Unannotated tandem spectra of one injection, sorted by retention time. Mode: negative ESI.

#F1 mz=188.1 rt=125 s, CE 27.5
144.0(1000)

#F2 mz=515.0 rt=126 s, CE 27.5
188.1(1000)  326.0(423)  236.0(71)  164.2(34)  278.1(31)

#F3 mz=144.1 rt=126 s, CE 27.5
144.0(1000)

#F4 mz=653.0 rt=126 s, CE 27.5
326.1(1000)  236.0(200)  278.1(121)  635.2(36)  634.0(33)

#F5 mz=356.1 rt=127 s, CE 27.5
194.1(1000)

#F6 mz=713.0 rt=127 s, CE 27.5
356.1(1000)

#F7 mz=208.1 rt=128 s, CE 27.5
164.0(1000)  120.0(212)  121.0(84)  146.0(80)  190.1(66)  119.0(46)  145.0(43)  165.1(39)

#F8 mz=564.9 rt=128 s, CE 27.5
356.2(1000)  194.1(68)

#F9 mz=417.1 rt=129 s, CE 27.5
208.2(1000)  207.1(55)

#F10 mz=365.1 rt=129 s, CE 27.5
275.0(1000)  317.1(289)  203.0(200)  305.1(80)  347.1(42)

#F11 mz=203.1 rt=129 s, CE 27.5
159.0(1000)  116.0(248)  185.9(116)  142.0(106)

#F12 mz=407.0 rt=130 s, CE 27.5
203.1(1000)

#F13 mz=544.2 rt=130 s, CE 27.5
203.0(1000)

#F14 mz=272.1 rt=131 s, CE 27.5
192.0(1000)  254.1(80)  193.1(62)  190.0(60)

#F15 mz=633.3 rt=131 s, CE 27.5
429.1(1000)  430.1(298)

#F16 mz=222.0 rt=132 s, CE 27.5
178.1(1000)

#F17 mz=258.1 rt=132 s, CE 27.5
178.0(1000)  179.0(125)  194.1(41)

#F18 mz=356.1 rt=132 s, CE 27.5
194.0(1000)

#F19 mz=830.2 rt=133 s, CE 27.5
812.2(1000)  799.2(325)  821.0(101)  790.2(97)  800.1(38)

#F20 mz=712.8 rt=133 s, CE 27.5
356.1(1000)  355.4(140)  667.3(73)  704.1(69)  681.4(60)  592.4(60)  354.2(49)  622.2(44)  695.4(42)  550.3(38)  533.0(33)  669.3(33)  551.2(32)

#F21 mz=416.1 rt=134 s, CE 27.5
399.1(1000)  398.2(100)  373.3(78)

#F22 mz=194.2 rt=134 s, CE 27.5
123.0(1000)  194.0(476)  135.0(209)  122.0(102)  124.0(59)

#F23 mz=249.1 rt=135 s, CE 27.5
131.0(1000)  174.0(89)  113.1(39)  205.1(32)

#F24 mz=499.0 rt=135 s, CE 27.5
249.0(1000)

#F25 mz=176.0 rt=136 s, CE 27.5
176.0(1000)  148.0(65)  157.0(21)  116.9(13)  149.1(10)  147.1(10)  132.0(9)  133.0(8)  131.0(7)  114.9(6)  120.1(6)

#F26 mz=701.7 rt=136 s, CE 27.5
692.5(1000)  589.8(378)  670.7(322)  590.4(261)  683.3(156)  684.1(152)  677.6(130)  568.1(102)  591.0(99)  671.4(39)  581.1(35)  559.3(33)  678.4(32)

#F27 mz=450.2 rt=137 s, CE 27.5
360.2(1000)  361.3(147)  288.1(142)  390.3(137)  432.2(117)  330.1(55)  316.2(50)  414.1(37)  406.2(32)

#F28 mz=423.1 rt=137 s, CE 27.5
217.1(1000)  379.1(361)  218.1(86)  261.0(58)  380.2(48)

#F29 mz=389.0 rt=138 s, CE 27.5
194.0(1000)

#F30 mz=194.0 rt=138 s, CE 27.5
122.9(1000)  194.1(738)  135.0(197)  123.9(32)

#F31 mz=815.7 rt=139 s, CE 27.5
784.7(1000)  797.7(818)  806.5(504)  793.7(232)  785.5(150)  798.5(138)  775.7(118)  788.7(108)  791.9(61)  426.3(39)  794.5(38)  789.4(34)  446.2(34)

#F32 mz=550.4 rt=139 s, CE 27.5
520.2(1000)  532.3(541)  316.1(238)  521.3(210)  533.4(180)  445.2(164)  475.3(108)  334.1(81)  502.3(63)  259.1(51)  463.3(50)  233.2(42)  364.3(37)  476.3(37)

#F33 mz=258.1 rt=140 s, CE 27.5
199.0(1000)  240.1(109)  178.0(45)  145.1(36)

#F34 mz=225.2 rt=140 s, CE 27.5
83.0(1000)  207.1(784)  209.0(297)  143.0(229)  81.0(216)  125.0(100)  208.4(85)  181.0(72)  192.0(45)  82.2(43)  84.1(38)  168.1(37)  210.1(36)

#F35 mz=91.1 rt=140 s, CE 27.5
90.9(1000)  70.9(67)  58.9(56)  89.0(25)

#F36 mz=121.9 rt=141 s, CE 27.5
121.9(1000)  78.0(119)  77.1(18)

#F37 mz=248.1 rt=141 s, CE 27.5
134.1(1000)  203.9(580)

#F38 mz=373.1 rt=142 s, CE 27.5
149.0(1000)  223.0(670)  356.0(292)  355.2(249)  346.1(76)  285.2(73)  354.3(63)  206.0(50)  328.2(45)  300.3(32)

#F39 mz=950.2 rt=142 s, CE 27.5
932.3(1000)  919.1(452)  933.1(448)  941.1(383)  827.0(127)  920.0(122)  928.3(105)  926.4(91)  890.6(75)  923.2(58)  827.9(45)  917.4(44)  905.1(43)  929.2(41)

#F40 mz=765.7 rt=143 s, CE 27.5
654.1(1000)  756.5(790)  734.6(611)  747.6(591)  741.6(188)  632.2(182)  748.4(164)  655.0(125)  645.2(86)  735.6(79)  742.4(61)  725.6(48)  554.5(42)

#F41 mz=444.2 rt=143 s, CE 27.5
400.1(1000)  427.2(594)  383.1(312)  192.0(208)  207.1(84)  190.1(37)

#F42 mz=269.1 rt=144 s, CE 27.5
251.1(1000)  131.1(450)  225.1(375)  255.1(160)  194.1(136)  207.0(79)  252.1(65)  181.1(41)  113.0(36)  226.1(32)

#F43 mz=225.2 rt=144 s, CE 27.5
82.9(1000)  207.0(549)  192.0(549)  143.1(232)  81.0(193)  193.1(119)  208.4(105)  125.1(94)  209.1(93)  181.1(88)  84.0(54)

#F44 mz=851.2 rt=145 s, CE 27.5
820.2(1000)  833.3(702)  829.2(256)  741.1(210)  842.0(207)  821.0(161)  834.1(116)  750.2(85)  827.2(57)  811.0(56)  842.7(55)  811.6(55)  517.3(41)  499.3(41)

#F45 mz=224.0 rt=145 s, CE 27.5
192.0(1000)

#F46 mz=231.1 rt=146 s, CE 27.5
156.0(1000)  74.0(866)  187.1(63)

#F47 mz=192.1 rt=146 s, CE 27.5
150.0(1000)  192.1(701)  174.0(308)  121.0(92)  132.9(90)  151.0(73)  149.1(55)  165.0(54)  175.0(34)

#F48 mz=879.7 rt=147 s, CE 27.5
848.8(1000)  861.7(854)  857.7(197)  862.5(172)  870.7(168)  849.6(148)  839.8(118)  852.7(91)  855.9(66)  554.4(65)  858.6(45)  446.2(37)  830.7(31)

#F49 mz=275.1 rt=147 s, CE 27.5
127.0(1000)  231.0(119)  147.0(109)  109.0(88)  127.9(47)

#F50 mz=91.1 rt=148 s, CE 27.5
90.9(1000)  70.9(71)  59.0(41)  88.9(26)

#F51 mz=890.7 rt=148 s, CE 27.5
859.7(1000)  869.3(526)  872.7(404)  860.6(372)  868.3(330)  873.5(174)  881.6(91)  837.6(89)  840.4(86)  871.2(69)  446.4(65)  870.1(63)  880.6(57)  777.4(45)

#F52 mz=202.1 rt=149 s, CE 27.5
158.0(1000)  130.0(244)  159.1(132)  113.8(82)  139.9(76)  184.1(43)  183.0(32)

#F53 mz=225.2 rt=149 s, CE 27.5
83.0(1000)  207.1(602)  192.1(380)  143.1(209)  81.0(172)  209.1(154)  208.4(66)  125.0(61)  193.1(53)  82.2(49)  181.0(39)  210.1(33)

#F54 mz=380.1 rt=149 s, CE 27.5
363.0(1000)  364.1(65)

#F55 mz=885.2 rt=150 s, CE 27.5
773.6(1000)  764.7(372)  774.5(175)  865.8(122)  775.1(71)  866.9(68)  765.7(65)  755.6(56)  874.2(30)  756.6(30)

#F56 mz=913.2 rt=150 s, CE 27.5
801.6(1000)  802.5(230)  792.6(130)  793.6(41)

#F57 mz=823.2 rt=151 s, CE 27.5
813.6(1000)  791.7(960)  804.7(940)  792.6(336)  801.1(288)  805.6(264)  800.4(174)  795.6(126)  782.8(110)  814.6(62)  798.8(51)  796.5(45)  446.3(44)  426.3(40)

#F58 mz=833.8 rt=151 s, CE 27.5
802.7(1000)  811.7(754)  815.7(678)  816.5(319)  824.7(308)  803.6(264)  812.6(192)  793.8(98)  789.8(83)  780.7(65)  446.4(43)  810.3(34)  790.6(31)

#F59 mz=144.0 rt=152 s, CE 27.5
144.0(1000)  143.2(184)

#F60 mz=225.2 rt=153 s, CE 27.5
82.9(1000)  207.1(613)  209.1(235)  143.0(219)  81.0(167)  192.0(120)  125.1(89)  208.3(81)  182.2(38)  181.0(30)

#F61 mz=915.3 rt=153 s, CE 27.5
884.3(1000)  897.2(717)  885.2(232)  898.1(166)  892.9(134)  893.8(121)  905.9(114)  805.5(112)  804.8(112)  875.1(78)  554.4(71)  814.1(63)  876.1(51)  517.4(46)

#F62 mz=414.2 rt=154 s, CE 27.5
397.2(1000)  341.1(419)  396.4(312)  353.2(247)  190.1(158)  398.2(98)  370.2(57)  342.2(54)  355.2(43)  352.4(43)  294.1(41)  379.1(39)  334.2(36)  354.3(35)

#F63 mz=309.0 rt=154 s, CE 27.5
265.0(1000)

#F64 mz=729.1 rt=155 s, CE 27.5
711.0(1000)  719.7(286)  705.0(163)  712.0(151)  697.8(140)  460.2(140)  720.4(129)  698.7(78)  430.2(76)  442.2(76)  707.2(75)  461.2(54)  333.2(48)  714.6(46)

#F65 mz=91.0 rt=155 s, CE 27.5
90.9(1000)  70.9(74)  58.9(63)  88.9(38)

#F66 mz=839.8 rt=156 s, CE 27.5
808.7(1000)  821.7(804)  830.6(453)  822.5(242)  809.5(207)  729.1(131)  799.7(105)  818.0(102)  817.3(96)  813.1(76)  446.3(57)  800.6(50)  795.8(50)  812.4(41)

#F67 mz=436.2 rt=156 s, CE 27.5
419.0(1000)  420.1(218)  341.1(70)  360.1(68)  377.1(68)

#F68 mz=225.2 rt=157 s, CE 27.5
82.9(1000)  207.1(553)  143.1(231)  81.0(125)  209.1(113)  125.0(69)  208.3(61)  181.1(42)  192.0(38)

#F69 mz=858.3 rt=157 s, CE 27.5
827.6(1000)  827.0(951)  840.6(716)  839.9(566)  849.0(452)  836.3(423)  748.1(336)  757.2(133)  818.7(125)  818.0(89)  726.0(76)  837.2(71)  517.3(59)  426.2(58)

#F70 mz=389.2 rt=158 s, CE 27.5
307.1(1000)  263.1(328)  289.1(165)  308.1(159)  245.2(75)  248.1(73)  264.1(50)  309.1(49)  195.1(43)  231.2(36)  233.2(31)  292.2(31)

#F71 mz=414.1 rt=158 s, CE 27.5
397.1(1000)  341.1(565)  353.1(348)  396.4(286)  355.1(169)  190.1(164)  338.2(82)  294.2(48)  398.1(46)  354.1(43)  334.2(34)  342.1(34)  370.3(31)

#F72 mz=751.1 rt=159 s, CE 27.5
733.0(1000)  741.8(800)  504.2(747)  720.2(580)  727.2(328)  505.3(231)  742.6(211)  733.9(181)  721.0(171)  729.1(167)  407.2(158)  736.0(138)  474.2(128)  737.1(113)

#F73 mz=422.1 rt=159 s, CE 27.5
405.0(1000)  378.0(317)  334.2(60)

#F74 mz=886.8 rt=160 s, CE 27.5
868.7(1000)  856.3(714)  855.5(620)  864.8(279)  869.5(219)  877.7(203)  846.7(152)  859.8(125)  554.4(80)  865.6(57)  862.8(49)  446.2(44)  860.5(43)  847.6(39)

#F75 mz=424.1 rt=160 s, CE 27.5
407.1(1000)  406.1(333)  379.1(120)

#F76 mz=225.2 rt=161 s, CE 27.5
83.0(1000)  207.0(514)  142.9(216)  81.0(139)  192.0(95)  208.2(78)  124.9(62)  84.1(52)  180.9(42)  209.1(37)  193.2(36)

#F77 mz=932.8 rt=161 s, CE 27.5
901.7(1000)  915.3(364)  914.5(295)  902.6(210)  911.2(143)  910.5(122)  892.8(99)  741.1(99)  923.5(78)  879.7(55)  680.3(39)

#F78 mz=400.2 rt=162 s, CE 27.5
383.1(1000)  192.0(555)  382.5(310)  207.0(229)  190.1(154)

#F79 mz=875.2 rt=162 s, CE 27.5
844.2(1000)  857.1(648)  845.1(266)  853.1(246)  866.2(224)  858.1(210)  765.2(191)  774.1(105)  853.9(97)  835.6(77)  517.4(66)  834.9(56)  848.1(54)  851.3(41)

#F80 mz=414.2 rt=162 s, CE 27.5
355.1(1000)  338.2(322)  397.0(68)  396.1(55)  337.5(43)  282.1(38)

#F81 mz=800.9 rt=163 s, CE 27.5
400.1(1000)  383.1(113)

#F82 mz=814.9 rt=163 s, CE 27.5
414.1(1000)  400.1(910)  338.1(391)  355.0(151)  383.1(123)  294.1(41)

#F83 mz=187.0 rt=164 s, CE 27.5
187.0(1000)  107.0(372)  79.9(214)  80.9(194)  108.1(16)  143.1(13)

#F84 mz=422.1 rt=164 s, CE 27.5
405.1(1000)  378.2(107)  406.2(103)  287.1(31)

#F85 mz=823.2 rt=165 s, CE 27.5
806.4(1000)  422.2(837)  400.1(653)  789.3(365)  405.1(260)  805.8(168)  383.1(83)

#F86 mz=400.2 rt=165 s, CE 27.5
192.0(1000)  383.2(775)  207.1(442)  190.0(212)

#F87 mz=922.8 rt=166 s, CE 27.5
891.3(1000)  904.3(764)  892.1(356)  913.1(354)  905.2(243)  812.2(195)  900.0(184)  900.8(133)  821.2(116)  882.4(101)  823.2(99)  554.4(61)  790.4(55)  813.1(50)

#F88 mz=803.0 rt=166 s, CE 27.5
400.2(1000)  401.2(396)  785.7(128)  383.1(49)  737.1(45)

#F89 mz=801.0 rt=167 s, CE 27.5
400.1(1000)  784.1(55)  777.6(55)  682.6(46)  782.3(45)  383.3(40)  790.6(39)  422.0(32)

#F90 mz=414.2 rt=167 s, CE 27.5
355.1(1000)  338.0(305)  397.2(209)  396.2(108)  356.0(101)  337.4(61)  339.1(60)  341.2(55)  369.3(45)  353.1(35)  370.3(34)  190.0(31)

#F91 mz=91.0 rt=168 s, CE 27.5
90.9(1000)  71.0(69)  58.9(43)  89.0(32)

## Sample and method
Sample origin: Rattus norvegicus
MS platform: Thermo Q Exactive Orbitrap
Material: brain tissue
Method: negative mode, reversed phase C18-PFP
This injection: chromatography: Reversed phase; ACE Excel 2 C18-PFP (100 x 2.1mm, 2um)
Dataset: Cocaine administration and withdrawal
Accession: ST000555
